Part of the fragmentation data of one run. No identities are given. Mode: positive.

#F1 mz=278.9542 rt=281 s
{57.0706, 5}; {98.9753, 3}; {121.0305, 3}; {136.0768, 2}; {149.0238, 100}
{201.0471, 12}; {216.0357, 4}

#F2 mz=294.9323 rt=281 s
{96.0439, 3}; {149.0258, 100}; {201.0452, 28}; {260.1071, 5}; {279.0950, 33}

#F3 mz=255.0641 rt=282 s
{77.0391, 10}; {91.0543, 100}; {95.0502, 35}; {103.0523, 4}; {107.0486, 22}
{109.0633, 8}; {118.0671, 4}; {119.0484, 68}; {123.0463, 42}; {136.0755, 80}

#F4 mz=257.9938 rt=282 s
{94.9290, 100}; {118.0900, 3}; {144.1002, 1}; {196.8455, 28}; {210.8724, 5}

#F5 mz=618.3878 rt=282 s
{176.8761, 2}; {295.9458, 4}; {295.9597, 1}; {298.8174, 4}; {354.7806, 12}
{364.9048, 2}; {396.7940, 2}; {398.7807, 4}; {442.3412, 6}; {442.3606, 16}
{458.9326, 5}; {618.3952, 100}

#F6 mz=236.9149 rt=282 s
{40.9606, 64}; {73.0442, 3}; {94.9275, 19}; {118.0833, 4}; {120.1009, 4}
{147.0647, 19}; {176.8747, 100}

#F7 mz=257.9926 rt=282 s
{94.9291, 100}; {174.1082, 5}; {196.8484, 20}

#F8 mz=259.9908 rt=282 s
{40.9608, 6}; {94.9291, 16}; {96.9257, 29}; {98.9743, 100}; {118.0833, 5}
{140.0080, 14}; {198.8430, 6}; {212.8623, 6}

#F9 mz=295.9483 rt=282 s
{41.0383, 4}; {98.9726, 47}; {149.0247, 100}; {165.0579, 38}; {178.8691, 23}
{189.9001, 8}; {216.0323, 34}

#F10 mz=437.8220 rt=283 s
{176.8756, 100}; {178.8752, 9}; {203.9299, 7}; {317.9601, 12}; {317.9719, 35}

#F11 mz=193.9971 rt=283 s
{75.0275, 4}; {77.0387, 9}; {91.0544, 100}; {95.0482, 42}; {105.0422, 1}
{107.0495, 14}; {109.0638, 6}; {118.0627, 7}; {119.0494, 89}; {123.0465, 48}
{136.0753, 80}; {147.0407, 10}

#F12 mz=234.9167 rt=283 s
{62.0571, 13}; {72.0814, 69}; {84.0514, 60}; {99.0431, 33}; {103.0388, 50}
{104.0668, 100}; {111.0431, 52}; {112.0429, 86}; {155.0715, 20}; {156.0712, 41}

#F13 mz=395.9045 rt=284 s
{72.0808, 3}; {149.0274, 4}; {176.8725, 9}; {178.8743, 37}; {216.0561, 100}
{219.0081, 14}; {220.1302, 5}

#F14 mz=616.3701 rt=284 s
{363.2549, 3}; {396.8054, 7}; {440.3361, 28}; {616.3784, 100}

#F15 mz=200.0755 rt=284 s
{40.9619, 1}; {54.9847, 3}; {55.0519, 1}; {68.9639, 2}; {70.0626, 2}
{71.9502, 9}; {82.9965, 5}; {85.0279, 7}; {91.0520, 2}; {98.9739, 100}
{118.0667, 32}; {119.0741, 36}; {154.0420, 53}

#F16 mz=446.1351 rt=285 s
{118.0892, 2}; {174.9902, 2}; {222.9551, 1}; {265.9708, 2}; {325.0033, 4}
{325.9924, 11}; {326.0127, 2}; {386.0068, 11}; {446.1350, 100}

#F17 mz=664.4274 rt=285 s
{446.1394, 22}; {488.3988, 11}; {605.2177, 4}; {664.4279, 100}

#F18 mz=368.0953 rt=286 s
{120.0799, 72}; {132.0789, 25}; {133.0826, 22}; {134.0947, 18}; {162.0905, 46}
{166.0845, 48}; {188.0690, 50}; {189.0731, 100}; {208.0954, 22}; {230.0995, 25}
{231.0872, 20}; {246.1155, 19}; {259.1121, 23}; {264.1262, 29}

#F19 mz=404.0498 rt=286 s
{121.9175, 2}; {241.9959, 13}; {284.0063, 100}; {404.0470, 10}

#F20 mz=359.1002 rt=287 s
{204.0684, 77}; {221.0850, 40}; {341.1180, 100}

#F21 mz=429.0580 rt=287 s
{101.0576, 3}; {129.0517, 3}; {246.0384, 3}; {248.9902, 4}; {267.0090, 4}
{268.0305, 14}; {309.0105, 9}; {309.0214, 21}; {309.0494, 7}; {369.0327, 5}
{369.0497, 14}; {429.0643, 100}

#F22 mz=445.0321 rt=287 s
{136.9384, 1}; {147.0737, 1}; {205.0420, 3}; {264.9576, 5}; {265.0681, 3}
{282.9874, 1}; {324.9930, 26}; {325.0095, 16}; {354.9939, 5}; {369.0432, 8}
{385.0129, 40}; {429.0613, 7}; {445.0328, 100}

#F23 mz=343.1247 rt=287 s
{132.0426, 100}; {143.0272, 3}; {143.0323, 6}; {150.0539, 9}; {162.9914, 3}
{194.0910, 27}; {202.9850, 9}; {230.9939, 7}; {265.0237, 12}; {281.0493, 70}
{299.0709, 3}; {314.1333, 4}; {325.1901, 4}; {343.1226, 30}

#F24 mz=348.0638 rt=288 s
{98.9829, 20}; {161.0710, 33}; {167.9975, 36}; {172.0324, 7}; {204.1200, 12}
{221.0992, 8}; {225.0867, 6}; {249.0919, 13}; {251.0774, 6}; {267.1056, 85}
{268.1961, 6}; {277.0818, 3}; {277.1010, 12}; {295.0984, 100}

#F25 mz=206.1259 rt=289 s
{43.0168, 1}; {57.0324, 2}; {58.0646, 1}; {59.0676, 1}; {60.0796, 7}
{61.0831, 1}; {84.0801, 1}; {85.0277, 100}; {86.0305, 51}; {87.0321, 62}
{131.0823, 1}; {144.1011, 2}; {145.1052, 2}; {146.1036, 3}

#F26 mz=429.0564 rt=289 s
{167.0302, 100}; {226.1049, 40}; {248.9950, 3}; {309.0148, 15}; {369.0390, 14}

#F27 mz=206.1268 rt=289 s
{43.0172, 2}; {57.0329, 2}; {58.0649, 2}; {60.0801, 9}; {61.0831, 2}
{84.0800, 2}; {85.0278, 100}; {86.0309, 49}; {87.0323, 76}; {144.1010, 2}
{145.1033, 1}; {146.1075, 2}

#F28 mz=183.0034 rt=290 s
{56.0491, 16}; {91.0524, 35}; {92.0572, 100}; {95.0493, 17}; {96.0540, 43}
{100.9744, 14}; {110.0724, 12}; {119.0479, 17}; {120.0529, 56}; {123.0435, 19}
{124.0464, 50}; {137.0774, 58}; {137.1040, 15}; {165.0707, 18}

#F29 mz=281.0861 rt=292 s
{96.0407, 6}; {108.0536, 11}; {130.0938, 8}; {144.0787, 4}; {149.0221, 7}
{150.0281, 18}; {151.0298, 34}; {178.0395, 42}; {203.0491, 7}; {207.0290, 8}
{235.1403, 9}; {237.1244, 6}; {248.9870, 48}; {265.0207, 100}

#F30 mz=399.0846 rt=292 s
{71.0823, 13}; {158.9947, 100}; {178.8731, 4}; {219.0196, 78}; {340.9272, 43}

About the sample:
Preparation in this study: UPLC-QTOF-MS of vinegar, positive mode.
Study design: Metabolites in vinegar were profiled by UPLC-QTOF-MS.
Method: positive mode UPLC-QTOF
Run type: pooled QC
Data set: Analysis of metabolites in vinegar using UPLC-Qtof-MS
